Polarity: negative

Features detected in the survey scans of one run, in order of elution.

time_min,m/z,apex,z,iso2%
16.24,264.169,8.4e0,-,-
16.24,310.756,1.0e1,-,-
16.25,293.179,2.5e1,-,-
16.26,141.923,7.1e0,-,-
16.26,706.536,6.2e0,-,-
16.27,201.857,4.3e1,-,-
16.27,466.339,1.0e1,-,-
16.27,784.457,7.1e0,-,-
16.28,358.729,5.1e0,-,-
16.29,846.606,8.1e0,-,-
16.30,741.431,4.5e1,-,-
16.30,218.820,3.3e1,-,-
16.31,742.447,2.6e1,-,-
16.31,208.832,8.1e0,-,-
16.32,198.864,2.1e1,-,-
16.32,714.179,1.7e1,-,-
16.32,482.350,1.6e1,-,-
16.32,160.844,7.9e0,-,-
16.33,925.236,3.1e1,-,-
16.33,468.341,7.1e0,-,-
16.34,574.448,2.9e1,-,-
16.34,705.505,1.2e1,-,-
16.34,339.202,8.6e0,-,-
16.35,184.864,3.8e1,-,-
16.35,114.936,2.1e1,-,-
16.35,236.812,1.9e1,-,-
16.35,150.892,9.1e0,-,-
16.35,381.695,8.1e0,-,-
16.35,118.927,2.0e1,-,-
16.35,283.783,8.1e0,-,-
16.36,125.930,2.8e1,-,-
16.36,467.314,2.6e1,-,-
16.36,451.335,1.9e1,-,-
16.36,310.753,6.0e0,-,-
16.37,184.867,3.5e1,-,-
16.37,465.332,2.6e1,-,-
16.37,902.690,2.3e1,-,-
16.37,627.436,1.5e1,-,-
16.38,102.936,2.2e1,-,-
16.38,202.865,1.3e1,-,-
